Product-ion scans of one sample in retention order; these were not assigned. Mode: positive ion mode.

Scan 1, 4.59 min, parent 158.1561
113.982 | 275
158.158 | 1000

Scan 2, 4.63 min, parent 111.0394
79.021 | 898
87.006 | 1000
99.015 | 898
99.029 | 232

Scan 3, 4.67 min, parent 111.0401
79.019 | 740
88.022 | 1000
97.009 | 974
97.029 | 844
99.017 | 779
99.106 | 234
99.979 | 117
100.032 | 117

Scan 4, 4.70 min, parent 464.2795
187.109 | 417
193.087 | 431
241.142 | 1000
246.141 | 438
259.149 | 521
283.087 | 444
320.237 | 458
428.270 | 444
429.247 | 979
462.353 | 472

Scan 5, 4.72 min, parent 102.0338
79.019 | 483
92.087 | 331
94.043 | 379
97.030 | 1000

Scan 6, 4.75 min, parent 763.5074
89.058 | 187
209.124 | 169
240.232 | 492
262.215 | 270
277.221 | 158
307.278 | 341
344.295 | 205
365.275 | 1000
366.282 | 454
610.364 | 163

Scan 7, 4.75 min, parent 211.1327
80.946 | 424
105.034 | 523
109.026 | 470
149.060 | 765
168.063 | 333
178.025 | 402
183.079 | 515
195.126 | 485
197.043 | 303
200.132 | 1000

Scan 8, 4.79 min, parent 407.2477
93.041 | 216
97.063 | 255
114.090 | 220
124.053 | 228
159.114 | 224
288.153 | 232
305.251 | 224
338.981 | 255
399.146 | 228
407.252 | 1000

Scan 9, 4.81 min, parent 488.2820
163.113 | 445
171.102 | 466
171.810 | 438
189.108 | 548
227.130 | 1000
230.151 | 507
283.148 | 637
453.244 | 534
453.364 | 418
454.252 | 411

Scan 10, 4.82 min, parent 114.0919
96.080 | 219
114.093 | 1000

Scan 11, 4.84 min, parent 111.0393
87.006 | 768
99.023 | 524
100.030 | 1000

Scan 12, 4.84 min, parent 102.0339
79.017 | 191
88.024 | 1000
97.031 | 332

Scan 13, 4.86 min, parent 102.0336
88.024 | 1000
97.027 | 346
99.532 | 938

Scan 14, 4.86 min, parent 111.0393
79.017 | 737
87.002 | 737
87.956 | 79
88.029 | 803
90.868 | 250
92.985 | 526
97.031 | 855
99.012 | 1000
108.959 | 579
111.038 | 684

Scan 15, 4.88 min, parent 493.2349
178.798 | 510
252.127 | 409
267.175 | 423
283.150 | 483
284.158 | 429
333.735 | 463
342.247 | 543
460.252 | 463
491.289 | 577
493.241 | 1000

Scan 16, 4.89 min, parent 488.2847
143.120 | 290
161.134 | 308
163.114 | 299
189.094 | 308
217.037 | 299
226.953 | 335
227.127 | 1000
279.207 | 308
453.250 | 544
453.318 | 268

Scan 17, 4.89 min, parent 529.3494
139.111 | 487
149.096 | 574
149.130 | 496
153.062 | 539
241.139 | 478
267.191 | 522
399.289 | 504
495.336 | 504
514.253 | 713
529.354 | 1000

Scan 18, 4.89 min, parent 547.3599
157.102 | 465
177.162 | 458
179.067 | 458
215.141 | 423
216.142 | 507
225.115 | 423
297.926 | 479
373.215 | 1000
493.275 | 437
529.290 | 578

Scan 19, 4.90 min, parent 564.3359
125.103 | 780
184.070 | 805
189.121 | 793
209.075 | 793
254.136 | 744
290.212 | 756
334.160 | 744
356.218 | 768
475.192 | 768
529.307 | 1000

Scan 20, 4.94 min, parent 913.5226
81.000 | 569
105.030 | 424
123.052 | 417
303.164 | 417
317.139 | 451
326.080 | 417
343.071 | 424
423.360 | 632
441.380 | 1000
501.610 | 403

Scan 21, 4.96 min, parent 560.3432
137.064 | 1000
279.821 | 792
293.176 | 740
319.086 | 883
371.078 | 753
412.796 | 818
416.273 | 766
452.679 | 753
487.275 | 766
521.333 | 753

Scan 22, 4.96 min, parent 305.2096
109.100 | 595
125.094 | 651
139.118 | 921
156.149 | 539
161.096 | 550
183.128 | 1000
195.139 | 573
245.078 | 798
273.105 | 573
298.163 | 618

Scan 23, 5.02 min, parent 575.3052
227.129 | 683
245.163 | 699
365.185 | 521
369.186 | 521
383.198 | 675
387.206 | 732
387.273 | 569
401.216 | 683
557.294 | 1000
561.024 | 512

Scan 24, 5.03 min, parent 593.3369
137.057 | 408
227.125 | 1000
231.147 | 337
244.205 | 398
245.139 | 704
387.202 | 428
399.240 | 475
415.229 | 373
539.292 | 714
539.353 | 367

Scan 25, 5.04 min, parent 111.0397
88.021 | 1000
99.016 | 942
100.029 | 492

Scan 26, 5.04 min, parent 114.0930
83.906 | 40
92.045 | 145
114.093 | 1000

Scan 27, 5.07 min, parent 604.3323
92.987 | 788
191.106 | 900
213.110 | 738
225.118 | 700
262.191 | 725
295.054 | 1000
315.213 | 713
399.194 | 800
521.065 | 750
569.300 | 938

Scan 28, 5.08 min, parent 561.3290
93.072 | 585
125.101 | 480
137.097 | 545
145.101 | 537
189.113 | 521
227.129 | 992
245.138 | 772
355.216 | 1000
401.210 | 569
525.303 | 545

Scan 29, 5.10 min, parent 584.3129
101.063 | 386
223.133 | 366
225.100 | 476
253.142 | 476
395.199 | 517
396.212 | 545
423.192 | 476
509.284 | 400
549.272 | 379
584.315 | 1000

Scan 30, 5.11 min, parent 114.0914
100.979 | 215
114.092 | 1000

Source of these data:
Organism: Homo sapiens
Mass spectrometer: maXis
Run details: treatment: common beauty products applied; time: week 5.5; method: C18 positive ESI, maXis Q-TOF; material: skin swab, Face; clinical group: healthy
Project: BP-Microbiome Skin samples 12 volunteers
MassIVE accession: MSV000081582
